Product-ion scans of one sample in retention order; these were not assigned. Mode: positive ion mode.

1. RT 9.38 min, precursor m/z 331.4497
187.1295;0.05
189.1001;0.12
191.1558;0.08
221.0422;0.08
277.1173;0.09
295.1830;0.59
296.1503;0.12
313.1660;1.00
314.1664;0.23

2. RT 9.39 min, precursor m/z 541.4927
271.0000;0.14
285.0791;0.04
469.0355;0.09
485.0316;0.27
486.0466;0.09
497.0570;0.14
498.0401;0.06
499.0230;1.00
499.9948;0.25
507.0020;0.33
513.0043;0.84
514.0001;0.26
515.0200;0.07
522.9985;0.15
523.9716;0.08
525.0132;0.58
525.9911;0.16

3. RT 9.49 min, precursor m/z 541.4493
271.0115;0.09
457.0377;0.04
469.0511;0.09
470.1008;0.04
481.0523;0.05
485.0289;0.27
486.0339;0.09
490.9841;0.05
497.0421;0.18
498.0250;0.10
499.0126;1.00
500.0093;0.28
501.0000;0.08
506.9948;0.41
511.9533;0.04
513.0156;0.70
514.0061;0.33
515.0144;0.10
522.9926;0.29
523.9609;0.20
524.9680;0.89
525.9501;0.14

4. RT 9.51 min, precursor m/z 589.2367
528.1187;0.04
543.0490;0.05
545.1332;0.06
557.0720;0.13
561.1107;0.05
571.0571;1.00
572.0151;0.31
573.0238;0.06

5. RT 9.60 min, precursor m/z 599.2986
201.0217;0.35
303.1131;0.24
305.0620;0.38
311.1552;0.48
327.1544;0.34
329.1784;0.26
341.0757;0.20
352.9719;0.22
389.1274;0.24
391.1469;0.62
392.2406;0.26
393.1313;0.22
411.0847;0.32
441.1673;0.51
442.0201;0.24
518.5530;0.21
536.0530;0.29
555.1727;0.49
580.2526;0.83
581.0583;1.00
581.9711;0.36
583.1235;0.46

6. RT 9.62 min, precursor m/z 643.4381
325.0664;1.00
326.1458;0.31
341.0543;0.39
387.1068;0.18
486.2114;0.25
487.0903;0.25
558.0220;0.17
579.1410;0.20
583.1627;0.29
584.0457;0.20
599.2397;0.82
600.2021;0.20
605.1368;0.21
608.0926;0.30
609.0795;0.30
610.1918;0.27
623.9805;0.19
624.2723;0.26
624.9947;0.28
625.1845;0.21
626.1238;0.37
627.2343;0.78

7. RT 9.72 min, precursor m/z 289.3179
135.1004;0.19
149.1128;0.20
159.1616;0.09
166.9946;0.26
175.1792;0.08
183.1591;0.09
187.0346;0.07
191.1056;0.44
201.0781;0.23
207.0305;0.11
215.1299;0.13
219.0999;1.00
221.0549;0.25
225.0724;0.15
229.2259;0.11
233.0071;0.34
243.0646;0.19
247.0722;0.19
253.0786;0.27
261.0738;0.07
265.0800;0.33
271.0719;0.34

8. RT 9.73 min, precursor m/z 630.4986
480.9973;0.09
496.0023;0.09
510.0290;0.20
522.0098;0.79
522.9380;0.18
534.1700;0.08
560.1030;0.14
561.1570;0.26
562.1364;0.13
568.1558;0.07
574.1460;0.16
575.0734;0.43
576.0431;0.13
577.1005;0.07
584.1560;0.07
587.0724;0.09
602.0986;1.00
603.1203;0.47
611.1472;0.09
612.0988;0.11
613.1098;0.08
615.0972;0.10

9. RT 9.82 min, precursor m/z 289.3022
135.1049;0.14
149.1439;0.17
159.1331;0.13
167.0261;0.30
177.0130;0.12
181.0779;0.12
191.0998;0.38
201.0964;0.27
207.0191;0.14
215.1057;0.19
219.1077;1.00
220.1238;0.09
221.0393;0.25
225.0509;0.12
229.0909;0.16
233.0358;0.33
243.1017;0.21
247.0540;0.21
253.0762;0.27
261.1252;0.13
265.0742;0.22
271.0771;0.58

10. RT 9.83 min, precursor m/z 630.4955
481.1205;0.07
496.0804;0.17
497.0283;0.07
510.0561;0.30
511.0840;0.09
522.0564;0.52
523.0335;0.17
524.2062;0.07
559.1636;0.07
560.1676;0.09
561.1843;0.20
562.1183;0.09
574.1085;0.10
575.0775;0.36
576.1262;0.22
577.0598;0.07
585.1283;0.07
602.1270;1.00
603.1101;0.41
611.1251;0.17
612.1277;0.13
613.1600;0.24

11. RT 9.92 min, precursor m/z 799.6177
524.1029;0.13
539.0436;0.05
630.1198;0.19
763.1039;0.13
764.0978;0.10
780.1690;0.07
781.1342;1.00
782.1240;0.51
783.1149;0.16
797.4863;0.05

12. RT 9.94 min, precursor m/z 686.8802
385.2014;0.06
396.2462;0.11
397.2141;0.06
668.3714;1.00
669.2927;0.43
670.3499;0.11

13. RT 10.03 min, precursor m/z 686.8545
341.1440;0.06
369.2600;0.05
385.1500;0.07
396.2456;0.16
397.2547;0.09
658.3398;0.05
668.3431;1.00
669.3342;0.50
670.3267;0.10

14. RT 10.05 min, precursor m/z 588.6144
272.1035;0.42
300.0691;0.26
315.1584;0.23
326.1849;0.43
328.0839;0.28
340.9727;0.32
342.2122;0.22
370.0056;0.54
371.1218;0.32
396.9924;0.27
445.1054;0.22
458.1945;0.31
476.2485;1.00
477.2826;0.36
520.1978;0.33
527.0687;0.26
533.1498;0.22
534.1844;0.24
569.1527;0.67
570.1848;0.82
571.1678;0.88
572.0610;0.29

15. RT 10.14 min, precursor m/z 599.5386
311.0022;0.05
335.0035;0.13
353.0404;0.11
365.1244;0.05
381.0815;0.06
397.0964;0.06
411.0231;0.06
467.2510;0.06
511.1242;0.05
513.1731;0.05
535.1022;0.05
545.1982;0.07
553.1625;0.10
555.1866;0.14
556.3119;0.06
563.1853;0.26
564.1750;0.15
570.9951;0.06
571.2001;0.06
581.1868;1.00
582.1965;0.37
583.2624;0.11

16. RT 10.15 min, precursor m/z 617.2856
203.1576;0.20
204.1426;0.07
280.3216;0.05
303.0600;0.05
328.1092;0.06
381.1575;0.06
385.0280;0.09
397.0008;0.08
409.0706;0.09
413.1047;0.11
541.2029;0.10
542.0677;0.06
553.2162;0.08
563.1581;0.11
564.2371;0.13
571.1997;0.06
581.1471;0.30
582.1550;0.15
598.1333;0.11
599.1548;1.00
600.1708;0.48
601.1439;0.06

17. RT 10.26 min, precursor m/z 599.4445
258.1155;0.10
271.0182;0.11
391.0863;0.12
449.2354;0.09
467.2736;0.12
487.0453;0.12
493.1202;0.10
537.2505;0.17
538.2344;0.28
554.1365;0.11
555.1074;0.21
555.2906;0.09
556.1218;0.09
556.9150;0.13
560.1168;0.09
564.1818;0.09
571.8657;0.10
579.2993;0.18
580.2302;0.45
581.1355;1.00
582.2549;0.10
583.1080;0.25

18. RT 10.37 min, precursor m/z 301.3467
115.0535;0.05
130.1467;0.11
135.0527;0.05
173.0854;0.13
206.9588;0.04
217.1776;0.05
219.0096;0.12
230.2719;0.07
245.0049;1.00
247.0531;0.07
254.0843;0.10
256.2095;0.06
257.0217;0.06
281.8975;0.22

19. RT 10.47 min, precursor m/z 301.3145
135.1153;0.23
137.1293;0.28
142.9884;0.15
159.1248;0.25
173.0769;0.39
190.9594;0.15
196.8340;0.13
204.9907;0.39
212.0520;0.22
224.2403;0.17
239.0755;0.14
245.0571;1.00
246.1783;0.13
247.1468;0.14
256.2096;0.21
264.1755;0.21
268.9720;0.26
270.2015;1.00
271.2744;0.27
282.1487;0.53
283.1622;0.36
284.9814;0.34

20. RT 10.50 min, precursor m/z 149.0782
128.9907;1.00

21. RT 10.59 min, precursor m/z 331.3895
109.0686;0.05
149.1685;0.05
161.0300;0.06
187.0880;0.05
189.1187;0.14
191.1351;0.13
221.0797;0.09
223.1265;0.05
225.1244;0.05
235.1338;0.06
253.1252;0.05
267.1974;0.09
277.1684;0.13
295.1813;0.71
296.1634;0.16
313.1730;1.00
314.1485;0.24

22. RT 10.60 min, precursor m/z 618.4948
191.1384;0.05
220.9949;0.12
239.0609;0.07
265.2625;0.06
282.2560;0.10
285.1354;0.18
300.1997;0.07
301.0972;0.11
303.1189;0.29
319.0668;0.17
329.1178;0.07
468.3350;0.07
499.3408;1.00
500.3095;0.22
539.2344;0.13
581.1742;0.06
583.1417;0.10
584.2660;0.06
599.1282;0.12
600.1146;0.27
600.3390;0.06
601.0812;0.14

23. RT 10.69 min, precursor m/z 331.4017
159.0997;0.04
187.1268;0.06
189.1698;0.15
191.1176;0.05
203.1691;0.04
211.0961;0.05
221.0854;0.05
235.0960;0.05
253.0727;0.07
277.1324;0.07
295.1596;0.65
296.1604;0.10
313.1618;1.00
314.1922;0.14

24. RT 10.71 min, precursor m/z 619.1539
191.0856;0.06
225.1077;0.06
235.0479;0.07
265.1859;0.04
270.3247;0.05
271.0991;0.09
275.1360;0.04
282.2644;0.13
285.1373;0.06
300.2688;0.18
301.1065;0.10
303.1328;0.44
304.1115;0.07
319.1137;0.16
425.0787;0.04
499.3195;1.00
500.3097;0.23
539.3555;0.11
540.2891;0.04
599.1674;0.08
600.3668;0.12
601.2639;0.08

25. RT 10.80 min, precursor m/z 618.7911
186.0636;0.14
191.0201;0.31
207.0154;0.15
223.0454;0.14
235.0617;0.36
257.1018;0.18
264.2345;0.33
271.1100;0.20
282.2422;0.52
285.0551;0.15
300.2616;0.42
301.0893;0.50
303.0986;1.00
304.1284;0.29
319.0862;0.59
425.1253;0.14
499.2971;0.52
581.1771;0.19
599.1804;0.19
600.3422;0.25
601.0409;0.18
601.3130;0.11

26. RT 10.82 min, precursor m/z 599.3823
293.0939;0.17
308.9459;0.15
311.1670;0.15
315.0166;0.16
351.0981;0.22
449.1375;0.14
471.1934;0.21
497.0097;0.18
511.2122;0.37
512.1216;0.16
552.2740;0.16
553.1884;0.23
555.2391;0.63
563.1837;0.42
564.1998;0.14
579.0817;0.32
580.1552;0.29
581.0888;1.00
581.7731;0.16
582.1584;0.54
583.0974;0.36
597.3307;0.59

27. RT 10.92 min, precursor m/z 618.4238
191.0559;0.20
235.0693;0.25
252.2205;0.19
271.1490;0.21
275.0948;0.20
282.3352;0.46
300.3012;0.27
301.1077;0.32
303.1232;0.76
319.0859;0.44
320.1394;0.23
397.0197;0.18
423.0991;0.19
425.0410;0.24
454.1074;0.45
455.0345;0.84
481.1097;0.37
499.3012;0.30
581.1727;0.41
599.1174;1.00
600.2526;0.66
601.2714;0.43

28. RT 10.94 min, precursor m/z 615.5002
201.1101;0.13
393.0447;0.16
394.0534;0.10
421.0577;0.33
435.0751;0.16
435.9854;0.06
441.0473;0.07
453.0594;1.00
454.1029;0.17
467.0555;0.07
479.1100;0.55
480.0891;0.14
481.0558;0.06
517.0989;0.12
533.1233;0.13
534.1064;0.06
561.1755;0.08
573.0691;0.08
579.1287;0.28
597.1183;0.71
598.1781;0.30
599.1532;0.07

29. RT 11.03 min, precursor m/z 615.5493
201.1279;0.14
393.0561;0.10
394.0424;0.09
397.0948;0.06
415.1951;0.07
421.0178;0.16
422.0678;0.08
435.0443;0.16
453.0692;0.67
454.1179;0.18
479.0437;0.48
480.1051;0.13
481.0378;0.07
533.1082;0.07
561.1404;0.08
573.1339;0.08
579.1063;0.26
580.1252;0.10
581.2057;0.13
597.1453;1.00
598.1208;0.29
599.1492;0.50

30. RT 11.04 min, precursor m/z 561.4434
275.1671;0.21
303.9765;0.07
324.9758;0.08
365.1597;0.21
367.1248;0.43
369.0941;1.00
370.0886;0.12
395.1324;0.32
396.0767;0.11
464.0556;0.11
481.1142;0.12
511.2304;0.21
512.1368;0.08
514.9769;0.07
517.1271;0.71
518.1559;0.09
532.0142;0.09
533.0767;0.07
542.1782;0.12
543.1340;0.82
544.1183;0.30
545.1226;0.09

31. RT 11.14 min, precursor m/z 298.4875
121.0515;0.04
179.9590;0.23
182.0531;0.05
205.1923;0.14
254.0843;0.17
265.9594;0.07
268.3309;1.00
270.2715;0.34
280.1450;0.21

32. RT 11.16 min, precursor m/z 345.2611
147.0997;0.05
175.0378;0.06
185.0597;0.06
187.1255;0.10
189.1419;0.17
191.1189;0.18
203.1638;0.10
205.0716;0.07
235.1421;0.11
237.0752;0.10
253.1171;0.06
263.1414;0.05
267.1916;0.10
271.1559;0.06
277.1166;0.13
285.1486;0.10
295.1752;0.78
296.1819;0.19
313.1696;0.65
314.2322;0.09
327.2036;1.00
328.2051;0.14

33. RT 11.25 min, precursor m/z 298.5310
268.2404;1.00

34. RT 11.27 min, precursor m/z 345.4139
125.0337;0.06
133.1192;0.07
147.0529;0.08
189.2099;0.11
191.1528;0.25
202.0219;0.07
203.0721;0.10
217.0988;0.08
235.0393;0.08
237.1143;0.07
241.0624;0.06
253.1979;0.06
267.1628;0.07
277.1613;0.18
295.1746;0.98
299.2722;0.08
313.1092;0.44
323.1468;0.07
325.9329;0.13
326.1694;0.16
327.1920;1.00
335.1328;0.09

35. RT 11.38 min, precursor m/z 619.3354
198.1156;0.27
203.1493;0.58
272.9612;0.57
283.0825;0.33
287.1954;0.34
299.1419;0.33
328.2122;0.29
375.0625;0.30
414.8862;0.35
448.8342;0.28
450.7405;0.32
499.3314;0.62
559.0789;0.29
574.8655;0.31
575.1989;0.30
582.2522;1.00
583.1910;0.37
599.2756;0.71
600.2913;0.99
601.1624;0.63
602.1602;0.37
603.3147;0.31

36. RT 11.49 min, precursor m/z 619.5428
330.9307;0.24
355.1780;0.29
437.2120;0.52
492.9595;0.24
499.2975;0.68
532.3296;0.31
555.2112;0.35
556.5531;0.25
565.0450;0.36
571.2263;0.33
575.4944;0.38
581.3234;0.37
582.2526;0.28
594.0862;0.22
599.1392;0.35
600.0514;0.55
600.3584;0.30
601.1895;1.00
602.2054;0.50
603.0692;0.33
603.7732;0.30
617.4142;0.29

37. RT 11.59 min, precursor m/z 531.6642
218.0014;0.30
259.0271;0.70
270.9893;0.51
301.1983;0.21
329.3347;0.27
336.9594;0.20
349.0199;0.32
350.1885;0.20
367.1173;0.47
379.1552;0.19
422.0698;0.17
425.2411;0.17
448.0543;0.18
473.0218;0.18
487.1635;0.41
489.2455;0.21
503.7722;0.22
510.2723;0.26
513.1281;1.00
514.1785;0.58
514.8939;0.32
515.1500;0.62

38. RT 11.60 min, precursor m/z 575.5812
259.1959;0.08
276.2822;0.18
277.2661;0.11
280.2818;0.23
281.1980;0.09
336.2118;0.08
376.2905;0.09
393.1673;0.33
394.1160;0.06
394.3617;0.12
457.3228;0.06
513.3654;0.06
538.5040;0.73
539.5285;0.21
540.3602;0.08
555.3615;0.07
556.1276;0.08
556.5052;1.00
557.4607;0.53
558.4298;0.13
559.1334;0.07
573.3411;0.06

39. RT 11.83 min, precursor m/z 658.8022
221.1429;0.06
315.1721;0.04
327.1369;0.05
459.2076;0.23
597.3927;0.06
641.3835;1.00
642.3454;0.18

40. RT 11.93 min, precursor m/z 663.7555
195.9632;0.20
218.0218;0.20
336.1790;0.79
337.1240;0.43
426.9284;0.24
433.3401;0.25
449.2082;0.64
479.2637;0.20
481.1519;0.39
507.6781;0.33
523.3661;0.26
549.1876;1.00
550.2294;0.40
551.1209;0.27
592.3671;0.24
598.7406;0.23
600.0848;0.20
607.3124;0.32
619.4434;0.28
644.2718;0.26
645.1213;0.34
647.0280;0.26

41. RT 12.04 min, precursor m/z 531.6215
259.0092;0.76
272.9905;0.49
349.1917;0.86
366.8655;0.35
373.3655;0.46
389.1468;0.30
403.3670;0.28
418.9958;0.28
443.2975;0.75
444.5198;0.28
472.3656;0.33
473.3649;0.43
474.3001;0.30
485.1203;0.30
487.2976;0.45
488.3429;0.32
505.0531;0.38
511.1498;0.45
511.4264;0.32
513.1152;0.36
515.2931;0.32
518.0245;1.00

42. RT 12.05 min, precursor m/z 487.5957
200.0678;0.40
254.0215;0.28
295.0950;0.73
301.1530;0.89
304.9715;0.28
315.2149;0.57
328.0714;0.99
359.0503;0.47
386.0845;0.33
408.2095;0.60
415.2406;0.29
425.3337;0.70
441.2487;0.46
443.3613;0.52
443.8979;0.29
444.2451;0.44
455.0758;1.00
459.2094;0.33
467.1823;0.28
468.4428;0.29
469.1636;0.75
471.5370;0.29

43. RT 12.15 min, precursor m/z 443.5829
125.9906;0.19
159.0890;0.24
221.0990;0.15
261.0735;0.23
325.0227;0.14
344.2506;0.26
356.0979;0.13
357.1557;0.20
358.2050;0.16
364.3036;0.18
382.4732;0.18
397.1019;0.24
407.2656;0.36
412.4595;0.15
419.0532;0.28
424.2623;0.29
425.3225;1.00
426.2395;0.46
427.3441;0.23
435.3358;0.13
435.7121;0.17
441.7100;0.21

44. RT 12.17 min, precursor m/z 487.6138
161.0531;0.26
199.0532;0.28
251.1604;0.36
256.1471;0.47
278.1782;0.28
283.2094;0.25
305.1268;0.95
321.3032;0.43
325.2139;0.31
399.3407;0.49
429.3299;0.36
432.1594;0.31
441.1880;0.39
441.4087;0.34
443.2526;1.00
445.0288;0.42
468.1981;0.37
469.2500;0.41
470.3967;0.28
478.8970;0.39
481.3491;0.43
485.1560;0.32

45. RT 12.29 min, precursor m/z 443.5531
159.1471;0.17
175.0845;0.12
188.0900;0.12
191.0730;0.11
261.0062;0.13
267.0959;0.16
283.1711;0.10
320.1738;0.11
322.0218;0.12
357.0858;0.18
381.1960;0.11
383.2970;0.12
384.4094;0.14
396.2298;0.10
399.2317;0.10
400.1183;0.13
407.3006;0.18
409.3552;0.19
424.1859;0.18
425.2686;1.00
426.2746;0.19
427.0481;0.13

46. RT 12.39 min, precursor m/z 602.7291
165.0848;0.04
178.9868;0.06
207.0532;0.05
209.0705;0.07
219.2275;0.04
228.1449;0.06
231.0810;0.05
241.1554;0.13
243.1722;0.06
248.0539;0.11
255.0831;0.09
264.2248;0.05
282.2418;0.34
283.1422;0.05
287.0868;1.00
288.1486;0.16
300.2235;0.26
303.1370;0.81
304.1185;0.12
468.3207;0.06
584.3776;0.13
601.1888;0.06

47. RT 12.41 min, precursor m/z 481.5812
355.1874;1.00
356.1997;0.25
463.1763;0.06
465.2779;0.10

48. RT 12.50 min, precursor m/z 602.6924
205.0831;0.06
209.1478;0.12
227.0879;0.13
241.0786;0.07
252.2406;0.09
255.0163;0.07
282.2415;0.25
283.2418;0.07
285.0666;0.05
287.1266;1.00
288.1108;0.27
300.2472;0.28
301.2797;0.05
303.1098;0.68
304.0854;0.05
343.1368;0.05
483.4124;0.07
547.2364;0.05
569.2118;0.36
570.2424;0.08
584.3901;0.16
585.3814;0.13

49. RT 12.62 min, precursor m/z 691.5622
232.1118;0.08
336.1560;0.17
350.1566;0.74
351.1600;0.22
368.2978;0.08
463.0910;0.17
463.2651;0.07
477.1912;0.13
482.1789;0.08
483.2407;0.08
549.5022;0.38
550.6683;0.11
563.2958;1.00
564.3163;0.19
577.3174;0.45
578.3319;0.10
601.2825;0.10
671.4354;0.09
672.1567;0.10
673.2917;0.12
687.3292;0.23
689.3456;0.19

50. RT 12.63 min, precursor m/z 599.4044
177.0641;0.06
342.9031;0.04
371.1712;0.10
567.2185;1.00
568.1783;0.40
569.2567;0.11
580.3647;0.04
580.9911;0.11
581.3756;0.67
582.3956;0.27

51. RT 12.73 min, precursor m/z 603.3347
213.0593;0.18
254.2406;0.11
256.9593;0.13
274.1466;0.17
282.2695;0.13
287.1649;1.00
300.1862;0.15
303.1000;0.53
304.2004;0.74
334.0936;0.13
337.1157;0.12
366.1469;0.13
398.2094;0.13
447.1158;0.12
468.2690;0.18
487.3830;0.13
584.1721;0.26
584.4933;0.11
585.1444;0.15
587.3650;0.20
601.1550;0.30
601.3198;0.15

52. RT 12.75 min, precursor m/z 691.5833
336.1409;0.24
350.1754;0.79
351.1483;0.18
354.2176;0.10
368.1054;0.16
393.1480;0.10
463.2789;0.77
477.1787;0.32
549.4082;0.48
549.6564;0.11
550.5392;0.47
551.4258;0.12
563.2246;1.00
564.2592;0.33
577.3200;0.42
578.2615;0.16
604.3882;0.15
612.6240;0.12
647.1843;0.12
667.3660;0.14
687.2479;0.30
689.2987;0.27

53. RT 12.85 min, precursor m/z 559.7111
187.0220;0.26
202.0167;0.49
258.1442;0.81
261.0346;0.74
287.1385;1.00
303.0308;0.37
408.8379;0.32
427.3644;0.50
428.3967;0.26
434.9603;0.39
464.5230;0.33
470.2093;0.30
496.9591;0.37
505.7351;0.29
514.2092;0.31
516.2950;0.40
518.1157;0.35
526.9594;0.33
528.8656;0.65
539.9761;0.76
543.1683;0.62
551.6504;0.49

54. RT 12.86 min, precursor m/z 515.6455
231.1152;1.00
249.1782;0.76
261.0408;0.36
287.0810;0.70
305.1733;0.48
331.1783;0.25
339.1472;0.50
341.1467;0.31
361.2410;0.29
385.0218;0.28
399.3055;0.38
440.5208;0.40
452.3048;0.31
469.0847;0.42
471.2611;0.71
495.5449;0.41
496.2744;0.32
496.9905;0.25
511.1550;0.39
511.3055;0.43
512.1562;0.43
513.0541;0.36

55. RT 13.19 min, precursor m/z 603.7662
210.0846;0.18
213.0213;0.24
242.9905;0.30
261.0533;0.22
264.2093;0.17
283.3343;0.49
345.0881;0.48
348.2090;0.27
349.2095;0.28
393.1837;0.32
409.2196;1.00
498.0523;0.16
511.2719;0.55
512.0222;0.23
523.2720;0.29
541.2324;0.36
542.5844;0.19
543.8029;0.23
549.1779;0.18
559.4384;0.96
586.0531;0.30
587.0845;0.31

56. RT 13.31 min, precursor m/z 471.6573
172.1303;0.53
193.1784;0.41
260.1781;0.63
300.9907;0.40
331.8782;0.48
381.1462;0.40
385.0843;0.74
408.7407;0.57
411.0447;0.68
417.1469;0.65
426.2560;0.59
430.3149;0.48
431.4589;0.40
452.1192;0.52
452.2862;0.42
453.0858;0.54
454.1819;0.41
456.9280;0.38
463.7411;0.38
464.7092;0.66
467.1641;1.00
468.2868;0.39

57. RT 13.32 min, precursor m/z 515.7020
173.0734;0.04
273.1259;0.07
279.1523;0.05
329.2064;0.05
383.1581;0.04
391.0364;0.10
415.1274;0.06
437.2103;0.04
457.1004;0.08
458.1772;0.29
459.2637;0.18
469.7745;0.06
478.5530;0.06
482.3977;0.05
486.2589;0.04
495.2329;0.07
496.2647;0.10
498.1958;0.08
511.1993;1.00
512.2255;0.36
513.2156;0.14

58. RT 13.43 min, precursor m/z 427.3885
125.0205;0.10
135.0761;0.08
201.0476;0.17
225.1143;0.08
229.0938;0.09
252.9906;0.11
255.1279;0.09
267.0826;0.11
283.1492;0.17
285.1506;0.28
309.2175;0.28
309.9636;0.10
341.1935;0.12
366.1313;0.10
379.2481;0.18
381.2870;0.16
391.2369;0.14
397.3491;0.17
407.2750;0.66
408.2368;1.00
409.2999;0.85
410.3040;0.23

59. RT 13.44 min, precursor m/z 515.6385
186.1155;0.25
255.0531;0.20
304.0844;0.27
319.0352;0.20
327.0956;0.22
349.0240;0.38
408.0218;0.19
425.4290;0.34
450.4147;0.22
458.1380;0.44
459.2458;0.74
460.1768;0.35
469.2398;0.30
470.3551;0.28
471.1716;0.29
495.2549;0.46
496.0916;0.28
497.2224;0.29
498.4265;0.25
504.1469;0.21
511.2280;1.00
513.2102;0.50

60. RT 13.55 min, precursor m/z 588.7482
248.0844;0.05
252.2877;0.05
264.1846;0.20
265.2189;0.40
270.2783;0.27
280.2350;0.15
281.8950;0.06
282.2662;1.00
283.2274;0.18
289.0700;0.05
298.3252;0.09
300.2564;0.69
301.2808;0.17
310.3138;0.05
316.2452;0.10
317.1319;0.08
370.0376;0.04
467.3755;0.05
570.3223;0.23
571.3903;0.14

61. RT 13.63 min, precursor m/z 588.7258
184.1880;0.05
263.2432;0.10
264.2350;0.35
265.0862;0.10
265.3267;0.12
270.2791;0.28
273.0619;0.09
280.2274;0.27
282.2659;1.00
283.2333;0.15
300.2776;0.85
301.2946;0.16
310.2405;0.04
316.3702;0.06
330.1063;0.12
342.2410;0.05
513.3342;0.04
525.3044;0.05
570.3861;0.49
571.3654;0.09

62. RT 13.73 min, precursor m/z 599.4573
285.0239;1.00
302.1022;0.26
303.1467;0.14
352.1157;0.13
421.2115;0.20
449.2248;0.12
485.3636;0.18
511.2406;0.13
515.4001;0.67
519.1976;0.15
537.2944;0.21
554.2151;0.19
555.2684;0.67
556.9634;0.16
567.0878;0.14
574.2622;0.14
575.7412;0.15
580.2300;0.30
581.3456;0.98
582.3933;0.69
583.4489;0.29
597.3416;0.37

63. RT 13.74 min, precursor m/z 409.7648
172.1005;0.21
173.0748;0.04
241.0403;0.36
242.0086;0.05
255.1550;0.04
267.1122;0.06
279.9641;0.06
283.1071;0.06
284.0989;0.06
285.1548;0.07
325.1762;1.00
326.1727;0.13
339.2229;0.05
353.2177;0.05
391.2561;0.11
392.2931;0.04

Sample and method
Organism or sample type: Fungi
Instrument: amaZon X
Preparation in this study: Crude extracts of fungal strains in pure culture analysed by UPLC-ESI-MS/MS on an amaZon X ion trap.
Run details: method: UPLC-ESI-MS/MS, amaZon X; setting: root endosphere isolate; material: crude extract of pure fungal culture
Project: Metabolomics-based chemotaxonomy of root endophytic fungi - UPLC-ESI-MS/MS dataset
